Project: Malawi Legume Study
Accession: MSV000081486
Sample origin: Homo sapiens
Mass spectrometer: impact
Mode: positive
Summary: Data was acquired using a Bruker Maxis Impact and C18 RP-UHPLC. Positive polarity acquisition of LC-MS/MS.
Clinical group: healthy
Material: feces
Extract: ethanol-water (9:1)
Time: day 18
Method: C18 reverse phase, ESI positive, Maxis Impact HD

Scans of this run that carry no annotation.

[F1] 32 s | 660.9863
mz,Rel. Int.
660.9824,1.00
286.9814,0.52
532.4555,0.50
241.9460,0.47
561.9818,0.45
387.9157,0.44
354.1527,0.42
534.4826,0.42
623.3801,0.42
604.9224,0.40
473.0161,0.39
629.4258,0.39
592.5470,0.37
363.8908,0.35
425.9272,0.35
486.7379,0.35
622.7285,0.35
529.4208,0.34
573.0388,0.34
640.9833,0.32
579.3874,0.31
602.0088,0.31
229.9664,0.29
270.9927,0.29
397.9521,0.29
495.9820,0.29
533.3713,0.29
540.0281,0.29

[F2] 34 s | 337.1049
mz,Rel. Int.
337.1027,1.00
222.9223,0.08
260.9463,0.08
201.0081,0.07
312.0274,0.07
331.2141,0.07
242.0483,0.06
272.1331,0.06
276.0736,0.06
116.0689,0.06
165.0436,0.06
313.0178,0.05
314.9522,0.05
174.0226,0.05
229.9530,0.05
239.8648,0.05
319.1279,0.05

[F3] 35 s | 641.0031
mz,Rel. Int.
640.9948,1.00
602.0228,0.77
603.0318,0.44
295.1015,0.38
638.2987,0.36
520.0163,0.34
490.0115,0.31
185.9542,0.29
615.2497,0.28
287.9901,0.26
571.8608,0.26
396.9594,0.24
562.0287,0.24
381.0184,0.23
435.5259,0.23
278.9583,0.22
346.0536,0.22
454.9620,0.22
246.9897,0.21
573.7820,0.21
596.2853,0.21
350.9462,0.20
487.0122,0.20
229.9182,0.19
593.2994,0.19
210.9172,0.19
271.9200,0.19
314.9470,0.19

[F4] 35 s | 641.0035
mz,Rel. Int.
641.0018,1.00
602.0255,0.65
437.9948,0.17
366.8334,0.16
499.9941,0.13
418.9726,0.13
540.0139,0.12
603.0157,0.12
246.0433,0.12
237.9787,0.11
397.9565,0.11
427.3481,0.11
459.9937,0.11
428.1207,0.10
474.1116,0.10
117.0576,0.09
405.2359,0.09
421.0522,0.09
268.9629,0.08
439.8945,0.08
456.7509,0.08
138.0625,0.07
338.0032,0.07
613.1680,0.07
291.9516,0.07
316.9416,0.07
423.9290,0.07
457.8152,0.07

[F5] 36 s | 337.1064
mz,Rel. Int.
337.1056,1.00
304.8248,0.04
273.1372,0.04
261.1231,0.03
185.1301,0.03
272.0704,0.03
110.9774,0.03
310.0548,0.03
331.0782,0.03
254.9224,0.03
250.0937,0.02
335.2241,0.02
110.0720,0.02
239.2353,0.02
177.0049,0.02
287.0804,0.02
309.1461,0.02
129.1025,0.02
143.9690,0.02
189.8570,0.02
237.1019,0.02
312.1950,0.02
315.8854,0.02
86.0578,0.02
189.1295,0.02
254.0526,0.02
252.9416,0.02
146.1688,0.02

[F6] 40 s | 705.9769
mz,Rel. Int.
644.0084,1.00
705.9786,0.79
602.0266,0.22
645.0174,0.19
622.0314,0.12
399.0636,0.10
432.0056,0.10
392.1075,0.09
685.9715,0.09
636.4655,0.08
309.0991,0.08
385.4081,0.08
640.9926,0.07
392.9224,0.07
421.2533,0.07
208.0423,0.06
303.1899,0.06
581.6064,0.06
601.9711,0.06
648.9910,0.06
209.9558,0.06
275.0396,0.06
280.8028,0.06
582.0178,0.06
606.8870,0.06
88.1117,0.06
272.9363,0.06
620.8987,0.06

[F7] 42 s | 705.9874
mz,Rel. Int.
644.0103,1.00
705.9803,0.52
602.0279,0.24
644.0677,0.08
645.0178,0.08
685.9823,0.07
569.9021,0.07
646.0084,0.07
500.7701,0.06
503.9782,0.06
639.7183,0.06
370.3680,0.06
388.4140,0.06
622.0413,0.05
486.9652,0.05
455.5248,0.05
607.7712,0.05
186.9725,0.04
393.9747,0.04
698.5963,0.04
545.1908,0.04
593.1340,0.04
429.9175,0.04
622.8885,0.04
368.8538,0.04
405.0583,0.04
448.0040,0.04
687.0378,0.04

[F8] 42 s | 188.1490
mz,Rel. Int.
128.1079,1.00
145.1331,0.63
188.1492,0.30
146.1360,0.17
86.0958,0.16
99.8646,0.09
162.0114,0.09
159.9685,0.08
74.9548,0.07
86.0835,0.07
100.9927,0.07
157.0822,0.07
118.9648,0.07
181.9372,0.07
167.0331,0.06
170.0239,0.06
146.9477,0.06
114.9430,0.05
177.9741,0.05
131.1142,0.05
114.0913,0.04

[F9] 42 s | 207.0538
mz,Rel. Int.
162.0547,1.00
146.0609,0.57
143.9978,0.49
190.0529,0.42
84.9619,0.39
144.0654,0.34
149.0557,0.33
169.0869,0.30
121.0134,0.25
85.0240,0.25
130.9983,0.24
189.0420,0.21
99.9787,0.19

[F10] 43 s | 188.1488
mz,Rel. Int.
145.1343,1.00
128.1066,0.46
86.0944,0.14
188.1464,0.13
169.1359,0.11
146.1382,0.11
129.1046,0.05
145.0785,0.05
169.1079,0.05
128.9511,0.04
148.0501,0.03
154.0555,0.03
164.0163,0.03
131.1184,0.03
145.9531,0.03
103.1216,0.03
146.9616,0.03
140.1171,0.02
179.0217,0.02
170.1346,0.02
166.9837,0.02
181.9477,0.02
160.9234,0.02
182.9520,0.02
114.0891,0.02

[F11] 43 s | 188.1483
mz,Rel. Int.
128.1066,1.00
145.1326,0.99
86.0941,0.32
188.1483,0.31
146.1342,0.18
129.1121,0.11
169.1332,0.10
97.9655,0.08
99.1231,0.06
146.9621,0.05
177.9874,0.05
181.9552,0.05
158.9980,0.05
125.0964,0.04
163.9356,0.04
85.1017,0.03
125.9582,0.03
161.0389,0.03
74.9524,0.03
144.9016,0.02
87.1000,0.02

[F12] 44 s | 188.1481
mz,Rel. Int.
145.1338,1.00
86.0953,0.31
128.1061,0.27
188.1497,0.14
146.1313,0.10
129.1096,0.07
169.1349,0.06
181.9420,0.03
163.9390,0.03
142.9708,0.03
150.9812,0.02
89.9408,0.02
130.1133,0.02
143.1168,0.02
81.0323,0.02
96.0826,0.02
113.9573,0.02
118.9345,0.02
176.9843,0.02
131.1188,0.02
146.9579,0.02
170.0660,0.02
101.0267,0.02
152.9445,0.02
121.9668,0.01
140.9969,0.01
177.0225,0.01
182.9506,0.01

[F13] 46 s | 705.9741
mz,Rel. Int.
644.0097,1.00
705.9769,0.44
602.0251,0.30
622.0406,0.18
517.9404,0.12
574.5210,0.10
518.0079,0.10
645.0236,0.09
622.0839,0.09
624.0314,0.09
657.9792,0.09
185.0333,0.08
185.9504,0.08
641.0067,0.08
435.9949,0.07
557.5358,0.07
402.9983,0.06
640.4840,0.06
270.9296,0.06
415.9653,0.06
470.9161,0.06
641.2274,0.06
643.7100,0.06
679.9196,0.06
339.2087,0.06
515.5827,0.06
371.9758,0.05
603.3928,0.05

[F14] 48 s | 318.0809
mz,Rel. Int.
295.0621,1.00
290.0587,0.45
272.0537,0.40
254.0385,0.25
293.0201,0.25
154.0342,0.24
313.0701,0.19
312.0536,0.16
153.9458,0.15
314.0747,0.13
172.0391,0.12
170.0241,0.12
189.0867,0.12
188.0396,0.11
277.0494,0.11
178.0911,0.11
217.0361,0.11
311.0312,0.11
188.0679,0.09
316.0672,0.09
213.0793,0.09
271.9354,0.09
316.2086,0.09
171.9652,0.08
250.9947,0.08
149.0599,0.08
309.0194,0.08
289.9405,0.08

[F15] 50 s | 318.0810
mz,Rel. Int.
295.0630,1.00
272.0491,0.77
313.0763,0.62
290.0622,0.50
172.0438,0.26
154.0354,0.23
311.0285,0.19
236.0305,0.15
293.0231,0.13
296.0700,0.13
254.0352,0.11
311.0568,0.10
127.0750,0.10
156.0231,0.10
308.1896,0.10
314.0667,0.09
315.0631,0.09
188.0386,0.09
123.0058,0.09
195.0374,0.08
291.0695,0.08
147.9717,0.08
159.1019,0.08
293.9977,0.08
130.0936,0.07
217.9588,0.07
274.0449,0.07
277.1714,0.07

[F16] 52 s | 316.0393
mz,Rel. Int.
149.0586,1.00
295.0612,0.47
311.0404,0.21
272.0480,0.21
290.0567,0.17
172.0433,0.13
128.9893,0.12
314.1708,0.12
85.1047,0.12
293.0293,0.11
198.0758,0.10
199.9768,0.10
135.9238,0.09
188.0479,0.08
212.0761,0.08
249.9826,0.08
157.0785,0.07
163.9940,0.07
154.0394,0.07
209.0386,0.07
77.0396,0.07
189.9704,0.07
283.1404,0.07
299.2336,0.07
227.0563,0.06
236.9417,0.06
237.0199,0.06
247.0912,0.06

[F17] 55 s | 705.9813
mz,Rel. Int.
644.0089,1.00
705.9846,0.30
602.0233,0.25
645.0140,0.16
685.9654,0.14
582.0262,0.09
373.9779,0.09
604.0165,0.09
88.1005,0.07
318.2514,0.07
347.0270,0.07
367.0194,0.07
501.3488,0.07
530.4430,0.07
361.0008,0.06
396.2469,0.06
464.0292,0.06
644.2126,0.06
167.0829,0.06
443.8560,0.06
605.4121,0.06
365.1645,0.06
488.1099,0.06
536.0822,0.06
301.0078,0.05
427.8560,0.05
497.9958,0.05
685.8548,0.05

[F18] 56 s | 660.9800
mz,Rel. Int.
660.9894,1.00
540.0240,0.94
287.9430,0.81
353.9647,0.72
641.0097,0.72
276.1656,0.70
526.3982,0.68
548.2239,0.64
641.4791,0.64
425.9555,0.62
602.0291,0.62
640.9470,0.57
191.9595,0.53
254.0435,0.53
331.9529,0.53
355.2066,0.51
516.8033,0.51
522.4875,0.51
631.9774,0.51
394.0130,0.49
542.0203,0.49
605.0234,0.49
344.0172,0.47
558.0034,0.47
384.9951,0.45
455.9289,0.45
657.9860,0.45
454.2187,0.43

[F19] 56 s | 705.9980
mz,Rel. Int.
644.0114,1.00
645.0076,0.14
582.0121,0.08
507.1805,0.05
518.0272,0.05
602.0167,0.05
287.8506,0.05
603.0329,0.05
331.9548,0.05
401.4714,0.05
406.9446,0.05
667.7411,0.04
561.2034,0.04
643.9387,0.04
626.0380,0.04
357.2339,0.04
685.9954,0.04
402.4897,0.04
502.4808,0.04
577.5216,0.04
311.9477,0.04
350.0240,0.04
443.0320,0.04
593.5478,0.04
601.8975,0.04
603.5701,0.03
486.8030,0.03
524.1547,0.03

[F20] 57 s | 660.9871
mz,Rel. Int.
641.0002,1.00
641.5126,0.98
532.3890,0.72
622.0496,0.67
373.9916,0.63
650.0248,0.63
166.0560,0.59
320.9839,0.54
450.0158,0.52
485.4646,0.52
519.0760,0.48
643.1528,0.48
560.1415,0.46
251.0570,0.44
595.1072,0.44
641.4741,0.44
649.9838,0.44
287.9429,0.41
393.4278,0.41
470.8844,0.41
660.9852,0.41
333.9397,0.39
611.7338,0.39
643.8278,0.39
217.0390,0.37
206.8991,0.35
330.0174,0.35
545.5575,0.35

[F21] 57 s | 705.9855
mz,Rel. Int.
644.0065,1.00
602.0197,0.38
705.9753,0.32
622.0303,0.16
645.0038,0.13
645.9927,0.12
84.9606,0.10
460.9737,0.10
686.0286,0.10
312.0364,0.10
582.0412,0.09
623.0387,0.09
88.1103,0.08
222.9921,0.08
163.9260,0.08
540.0046,0.08
337.1140,0.08
393.9746,0.08
508.8992,0.08
83.0589,0.07
544.8610,0.07
597.9302,0.07
644.7732,0.07
529.1992,0.07
251.9222,0.07
574.6420,0.07
194.9388,0.06
337.2041,0.06

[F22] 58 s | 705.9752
mz,Rel. Int.
644.0120,1.00
705.9837,0.52
602.0234,0.22
622.0293,0.14
643.9410,0.12
646.0029,0.11
582.0138,0.11
84.0793,0.10
159.0042,0.09
443.9328,0.09
525.4451,0.09
149.0158,0.08
354.0121,0.08
468.2293,0.07
644.9977,0.07
637.9603,0.07
674.9105,0.07
569.9938,0.07
389.0168,0.06
519.9704,0.06
245.9385,0.06
417.4842,0.06
437.9690,0.06
333.9598,0.06
601.8821,0.06
375.4409,0.06
226.9626,0.05
316.9815,0.05

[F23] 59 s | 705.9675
mz,Rel. Int.
644.0114,1.00
602.0243,0.19
645.0212,0.18
643.9534,0.18
641.0098,0.11
582.0235,0.09
582.9750,0.09
688.4308,0.07
88.1113,0.06
89.1103,0.06
663.4315,0.06
230.9234,0.06
367.0488,0.06
524.0098,0.06
702.7676,0.06
373.9825,0.05
383.0120,0.05
527.1054,0.05
598.5175,0.05
625.9623,0.05
640.3058,0.05
644.1423,0.05
584.4663,0.05
284.9404,0.05
393.4750,0.05
412.0002,0.05
502.1306,0.05
515.2476,0.05

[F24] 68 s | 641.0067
mz,Rel. Int.
641.0024,1.00
602.0167,0.67
582.0121,0.27
562.0118,0.26
637.9711,0.24
455.9854,0.18
451.0317,0.17
637.5233,0.17
291.0050,0.16
435.8971,0.15
295.8910,0.14
517.8603,0.14
380.9547,0.14
484.9846,0.14
604.0288,0.13
457.9844,0.13
393.9738,0.12
562.0482,0.12
561.9276,0.11
289.9332,0.11
465.8968,0.11
423.0511,0.10
313.9194,0.10
353.9813,0.10
460.0699,0.10
506.2972,0.10
578.4553,0.10
622.0386,0.10

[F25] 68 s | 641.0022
mz,Rel. Int.
602.0170,1.00
641.0075,0.91
540.0049,0.45
376.4298,0.36
318.3640,0.27
538.6616,0.25
582.0073,0.24
336.9857,0.21
601.9678,0.21
456.9843,0.21
609.5801,0.19
211.9127,0.18
633.8353,0.18
406.9176,0.17
431.9097,0.17
522.0049,0.17
272.9088,0.16
371.0172,0.16
331.0003,0.15
246.8658,0.14
266.0373,0.14
287.9522,0.14
455.9687,0.14
499.8911,0.14
506.0521,0.14
371.9778,0.13
488.9560,0.13
601.8638,0.13

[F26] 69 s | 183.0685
mz,Rel. Int.
165.0553,1.00
141.9599,0.34
137.0590,0.29
183.0666,0.28
159.9685,0.27
136.0728,0.11
123.0445,0.11
166.0593,0.09
97.9676,0.08
150.0434,0.08
164.0712,0.07
145.0195,0.07
177.9558,0.07
172.9674,0.06
81.0712,0.06
115.9788,0.05
156.9416,0.05
138.9659,0.05
98.0621,0.05
98.9652,0.05
141.9344,0.05
109.0634,0.04
123.1135,0.04
165.0267,0.04
101.9836,0.04
131.9732,0.04
117.9555,0.04
133.9900,0.04

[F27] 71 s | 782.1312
mz,Rel. Int.
161.1072,1.00
144.0817,0.68
622.0272,0.35
145.0844,0.23
162.1069,0.13
620.3797,0.08
502.4689,0.08
640.9185,0.08
231.9955,0.07
433.4132,0.07
576.9795,0.07
618.0276,0.07
329.9586,0.06
473.8966,0.06
496.1006,0.06
738.8369,0.06
121.0308,0.06
524.8721,0.06
602.0201,0.06
579.9422,0.06
740.9348,0.06
545.5181,0.05
620.9423,0.05
219.0178,0.05
276.9704,0.05
702.8686,0.05
608.7580,0.05
622.7745,0.05

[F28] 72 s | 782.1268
mz,Rel. Int.
161.1073,1.00
144.0801,0.87
622.0350,0.32
145.0886,0.11
644.0011,0.08
162.1060,0.08
504.9156,0.07
162.0773,0.05
161.0300,0.05
391.9400,0.05
115.0555,0.05
118.0734,0.05
526.0115,0.05
415.9702,0.05
161.0804,0.05
438.9712,0.05
554.3973,0.05
604.5009,0.05
559.3338,0.05
623.0466,0.05
233.1159,0.04
336.7249,0.04
234.0417,0.04
224.0189,0.04
454.3745,0.04
714.8612,0.04
756.9597,0.04
779.4816,0.04

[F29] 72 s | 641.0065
mz,Rel. Int.
602.0272,1.00
641.0068,0.96
518.0101,0.17
289.9680,0.13
311.9434,0.13
498.9832,0.12
582.0235,0.12
287.9500,0.12
465.9902,0.11
400.9370,0.10
437.4738,0.10
455.9909,0.10
332.9362,0.10
397.9655,0.09
331.2153,0.09
467.1700,0.09
518.0550,0.09
182.9678,0.08
582.0919,0.08
313.0630,0.08
457.1178,0.08
622.0246,0.08
331.9521,0.07
393.9730,0.07
467.5373,0.07
622.1883,0.07
186.9637,0.07
266.9305,0.07

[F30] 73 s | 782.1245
mz,Rel. Int.
144.0814,1.00
161.1089,0.88
622.0287,0.27
162.1110,0.07
501.2764,0.06
143.0784,0.06
380.3616,0.06
519.0047,0.06
598.9599,0.06
752.0229,0.06
287.9845,0.05
540.0070,0.05
727.8906,0.05
743.3854,0.05
177.0268,0.05
678.9708,0.05
445.5293,0.05
739.9545,0.05
293.0505,0.05
329.0049,0.05
421.7806,0.05
667.0804,0.05
245.9296,0.04
608.6651,0.04
658.0316,0.04
115.0518,0.04
541.9479,0.04
632.0554,0.04

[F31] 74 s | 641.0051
mz,Rel. Int.
641.0050,1.00
602.0270,0.75
582.0032,0.16
336.9456,0.14
354.9669,0.13
518.0002,0.12
455.9941,0.12
503.9984,0.12
571.9769,0.12
599.9659,0.11
378.3473,0.10
516.5961,0.10
602.9971,0.10
441.5039,0.09
622.0276,0.09
617.9589,0.09
637.9631,0.09
527.6454,0.08
185.0028,0.08
552.5365,0.08
327.9956,0.08
398.8344,0.08
523.0125,0.08
604.9839,0.08
191.9560,0.08
296.9348,0.08
274.9313,0.07
303.9658,0.07

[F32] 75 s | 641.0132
mz,Rel. Int.
602.0256,1.00
641.0045,0.95
637.9750,0.28
405.0623,0.21
582.0291,0.21
371.9756,0.21
479.9833,0.17
518.0031,0.17
581.9998,0.17
542.0036,0.16
597.9612,0.14
416.9039,0.14
603.0284,0.14
622.0276,0.14
348.9654,0.13
209.9805,0.12
291.9385,0.12
246.9867,0.12
250.9091,0.12
442.4110,0.12
309.8692,0.12
632.1694,0.12
453.9976,0.11
455.9878,0.11
521.9938,0.11
208.9647,0.11
368.6964,0.11
458.9040,0.11

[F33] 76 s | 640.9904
mz,Rel. Int.
602.0218,1.00
542.0015,0.28
582.0145,0.28
603.0219,0.23
313.8790,0.22
266.9307,0.21
169.0098,0.21
561.9997,0.21
281.8898,0.19
309.2215,0.17
351.9643,0.17
611.8917,0.17
624.7031,0.17
211.8359,0.17
402.4280,0.17
313.9496,0.16
624.5544,0.16
399.1261,0.15
373.0110,0.15
577.9447,0.15
244.9324,0.14
331.9672,0.14
387.8395,0.14
455.9797,0.14
518.0312,0.14
581.9044,0.14
125.9748,0.13
248.9149,0.13

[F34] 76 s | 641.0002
mz,Rel. Int.
641.0068,1.00
602.0260,0.55
622.0398,0.17
413.9797,0.14
603.0504,0.14
455.9895,0.13
140.9829,0.11
626.0180,0.11
359.8345,0.11
350.9431,0.11
393.9702,0.11
549.1689,0.11
576.0751,0.10
247.9425,0.10
461.9770,0.10
517.9839,0.10
156.0069,0.09
279.1377,0.09
491.9687,0.09
561.8663,0.09
623.0367,0.09
394.9471,0.09
608.8669,0.09
618.0327,0.08
371.9742,0.08
370.9696,0.08
435.9774,0.08
540.0045,0.07

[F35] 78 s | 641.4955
mz,Rel. Int.
602.0195,1.00
542.0040,0.17
469.1984,0.15
270.0164,0.15
601.5739,0.14
604.0259,0.14
248.9815,0.13
369.0526,0.13
518.0099,0.12
637.9728,0.12
463.5114,0.10
499.4385,0.10
185.9495,0.10
368.9420,0.10
582.0223,0.10
496.7961,0.09
609.3159,0.09
227.9945,0.09
254.9246,0.09
439.9699,0.09
456.2471,0.09
458.9900,0.09
470.1547,0.09
513.5383,0.09
583.0201,0.09
587.4196,0.09
232.9248,0.08
595.0187,0.08

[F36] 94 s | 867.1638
mz,Rel. Int.
453.0629,1.00
282.0307,0.68
660.1133,0.44
471.0710,0.34
264.0182,0.32
472.0806,0.24
454.0618,0.19
661.1227,0.19
246.0049,0.16
300.0373,0.13
662.1207,0.12
238.0470,0.11
202.0200,0.11
526.1874,0.07
236.0235,0.07
260.0475,0.06
459.0602,0.06
283.0510,0.06
184.0083,0.05
210.0407,0.05
661.5358,0.05
452.9948,0.05
455.0660,0.05
465.5276,0.05
664.0736,0.05
230.0415,0.05
678.9689,0.05
464.5132,0.05

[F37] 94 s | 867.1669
mz,Rel. Int.
453.0632,1.00
282.0307,0.43
471.0686,0.33
660.1174,0.30
454.0592,0.22
264.0173,0.21
300.0410,0.14
455.0588,0.12
661.1160,0.10
472.0738,0.09
753.6983,0.06
246.0146,0.06
256.0468,0.06
281.9974,0.05
210.0437,0.05
353.0408,0.04
699.0703,0.04
302.0355,0.04
359.0361,0.04
453.0035,0.04
562.4699,0.04
238.0413,0.04
309.0677,0.04
384.9965,0.04
480.5229,0.04
495.9712,0.04
505.0103,0.04
622.0290,0.04

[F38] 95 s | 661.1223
mz,Rel. Int.
453.0621,1.00
282.0285,0.92
471.0691,0.81
264.0183,0.47
246.0073,0.26
208.0597,0.25
454.0674,0.24
162.0548,0.24
472.0662,0.19
283.0372,0.17
273.0222,0.16
252.0196,0.16
220.0259,0.15
174.0236,0.15
190.0491,0.13
350.0544,0.12
455.0697,0.11
192.0349,0.11
238.0363,0.10
254.0339,0.10
446.0537,0.09
458.0468,0.09
640.9959,0.08
471.0216,0.08
554.1250,0.08
509.0059,0.08
622.0220,0.08
236.0245,0.07

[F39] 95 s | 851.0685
mz,Rel. Int.
230.0427,1.00
644.0075,0.22
231.0462,0.21
439.0663,0.11
457.0841,0.09
643.9503,0.07
232.0497,0.07
594.4963,0.05
698.0584,0.05
437.0834,0.04
432.3380,0.04
472.0092,0.04
501.0190,0.04
702.0817,0.04
220.0193,0.04
532.1722,0.04
586.5759,0.04
441.4737,0.04
162.0536,0.04
458.0970,0.04
542.0215,0.04
642.5228,0.04
643.0858,0.04
222.0339,0.03
569.9446,0.03
748.4265,0.03
233.0986,0.03
284.0699,0.03

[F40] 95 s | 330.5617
mz,Rel. Int.
282.0299,1.00
162.0566,0.55
190.0521,0.33
208.0605,0.28
300.0414,0.16
256.0509,0.16
149.0553,0.14
264.0207,0.13
283.0324,0.11
238.0403,0.10
210.0466,0.09
202.0174,0.09
171.9991,0.07
228.0506,0.07
254.0358,0.07
220.0252,0.06
281.9857,0.06
226.0364,0.06
212.0593,0.06
310.0001,0.06
177.0395,0.06
191.0506,0.06
285.0344,0.05
306.0093,0.05
134.0602,0.05
183.0234,0.05
163.0586,0.04
166.0152,0.04

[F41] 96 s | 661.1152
mz,Rel. Int.
453.0626,1.00
282.0280,0.82
471.0739,0.64
264.0178,0.34
454.0642,0.23
472.0754,0.18
238.0381,0.14
252.0288,0.14
300.0441,0.14
254.0323,0.14
455.0708,0.13
283.0349,0.12
273.0229,0.11
246.0094,0.10
472.5240,0.10
192.0338,0.08
190.0528,0.08
208.0599,0.08
265.0297,0.07
622.0267,0.07
281.9661,0.07
281.9899,0.07
466.0503,0.07
457.0590,0.06
162.0544,0.06
256.0501,0.06
266.8805,0.05
473.2564,0.05

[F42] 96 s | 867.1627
mz,Rel. Int.
453.0605,1.00
282.0284,0.94
660.1091,0.63
471.0709,0.48
454.0623,0.29
264.0212,0.25
300.0409,0.23
661.1124,0.21
472.0672,0.18
455.0593,0.16
246.0076,0.16
470.9638,0.16
264.0021,0.16
593.5748,0.13
174.0219,0.13
238.0426,0.11
452.1405,0.11
473.0438,0.11
220.0279,0.11
268.0109,0.10
623.0328,0.10
556.5659,0.09
617.9120,0.09
434.0453,0.09
202.0168,0.09
453.8805,0.09
596.8969,0.08
409.0728,0.08

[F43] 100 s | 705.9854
mz,Rel. Int.
644.0104,1.00
705.9780,0.30
645.0194,0.10
519.9967,0.07
602.0060,0.06
622.0222,0.05
175.0242,0.05
328.0169,0.05
644.9341,0.04
335.0193,0.04
513.8957,0.04
84.9580,0.04
397.2366,0.04
468.8132,0.04
683.7452,0.04
202.0211,0.04
494.6009,0.04
507.9621,0.03
646.0130,0.03
527.8412,0.03
556.5365,0.03
643.9364,0.03
232.9881,0.03
357.9837,0.03
392.0353,0.03
446.9879,0.03
662.3772,0.03
509.9461,0.03

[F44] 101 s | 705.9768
mz,Rel. Int.
644.0118,1.00
705.9811,0.42
622.0222,0.18
645.0042,0.14
534.4662,0.10
602.0184,0.10
413.9527,0.09
621.9474,0.08
657.9840,0.08
587.4141,0.08
703.0781,0.08
315.0156,0.07
455.9144,0.07
540.0212,0.07
532.9985,0.07
638.7836,0.07
84.9570,0.06
424.2863,0.06
252.0237,0.06
330.9358,0.06
408.9672,0.06
413.0081,0.06
685.9709,0.06
429.3343,0.06
558.0147,0.06
646.0049,0.06
440.4843,0.06
566.0210,0.06

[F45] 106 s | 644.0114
mz,Rel. Int.
644.0095,1.00
641.0071,0.19
602.0218,0.09
641.5123,0.05
642.0112,0.03
617.9794,0.02
542.0026,0.02
603.0086,0.02
276.9285,0.01
329.0286,0.01
267.9477,0.01
210.9595,0.01
521.9976,0.01
580.9687,0.01
155.9587,0.01
247.9361,0.01
351.9017,0.01
475.4066,0.01
423.1999,0.01
601.6042,0.01
549.0092,0.01
316.9544,0.01
560.0223,0.01
622.0115,0.01
594.8692,0.01
478.0927,0.01
521.0822,0.01
577.2149,0.01

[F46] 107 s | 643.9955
mz,Rel. Int.
602.0270,1.00
641.0052,0.77
637.9672,0.27
641.5054,0.24
603.0303,0.21
391.9758,0.13
640.0136,0.12
336.9501,0.10
555.9500,0.09
601.4425,0.09
250.9737,0.09
348.9195,0.09
453.9243,0.09
493.0494,0.09
556.4077,0.09
395.9342,0.08
415.9764,0.08
558.0219,0.08
289.9272,0.08
541.0095,0.08
636.9905,0.08
263.0239,0.08
280.9405,0.08
326.1168,0.08
555.1599,0.08
640.9457,0.08
217.0735,0.07
287.9391,0.07

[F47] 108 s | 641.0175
mz,Rel. Int.
602.0201,1.00
582.0179,0.25
603.0278,0.24
617.9722,0.16
87.0426,0.13
517.9919,0.11
580.9140,0.11
445.0932,0.11
546.5990,0.11
479.9355,0.10
269.9994,0.09
562.0093,0.09
191.9654,0.09
339.9260,0.09
624.0565,0.09
637.9730,0.09
290.9323,0.09
394.9509,0.09
330.9248,0.08
339.2381,0.08
400.4364,0.08
358.0092,0.08
375.9597,0.08
395.8151,0.08
498.0832,0.08
499.9868,0.08
534.7265,0.08
123.0520,0.07

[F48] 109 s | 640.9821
mz,Rel. Int.
602.0200,1.00
582.0142,0.36
603.0592,0.34
455.9911,0.33
619.2723,0.31
393.2612,0.31
581.8756,0.25
458.1768,0.24
289.9933,0.22
357.4024,0.20
170.0566,0.19
183.9674,0.19
324.8979,0.19
582.0735,0.18
207.9824,0.17
423.9462,0.17
427.1443,0.17
497.8990,0.17
547.2448,0.17
174.1242,0.17
224.9444,0.17
267.0833,0.16
495.0546,0.16
496.9802,0.16
394.8826,0.16
463.6962,0.16
540.0005,0.16
559.5249,0.16

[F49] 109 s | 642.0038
mz,Rel. Int.
602.0223,1.00
603.0321,0.19
562.0034,0.18
498.0324,0.14
522.5099,0.14
339.9995,0.13
311.9498,0.13
641.9967,0.13
310.9974,0.11
393.9828,0.11
500.0146,0.11
524.8893,0.11
547.9846,0.11
227.9237,0.10
314.0515,0.10
486.1027,0.10
604.0298,0.10
269.9422,0.09
391.0983,0.09
393.8507,0.09
378.9588,0.09
397.9647,0.09
426.8709,0.09
437.9771,0.09
237.9521,0.08
390.8672,0.08
310.9425,0.08
490.8849,0.08

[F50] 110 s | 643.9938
mz,Rel. Int.
641.0018,1.00
602.0196,0.71
641.9890,0.33
641.5136,0.31
640.9593,0.29
603.0193,0.23
441.3310,0.21
582.0048,0.20
351.9562,0.19
518.0099,0.17
639.2081,0.17
333.9564,0.16
486.4328,0.15
521.9976,0.14
251.1060,0.13
291.0812,0.13
439.9833,0.13
622.9600,0.13
118.9808,0.13
288.9397,0.13
567.1047,0.13
228.9009,0.12
128.9901,0.11
582.4850,0.11
554.9982,0.11
232.9898,0.10
332.9189,0.10
86.0957,0.10

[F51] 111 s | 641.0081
mz,Rel. Int.
641.0073,1.00
602.0217,0.43
562.0101,0.14
603.0183,0.13
332.9389,0.13
582.0197,0.12
604.0282,0.10
312.9326,0.10
518.0121,0.09
435.9895,0.08
253.1785,0.08
536.0222,0.07
247.9342,0.07
254.9298,0.06
246.9178,0.06
312.9618,0.06
477.9913,0.06
631.0234,0.06
579.1744,0.06
581.5716,0.05
604.9669,0.05
129.9553,0.05
360.8806,0.05
212.9166,0.05
307.9882,0.05
399.9516,0.05
411.9764,0.05
467.9450,0.05
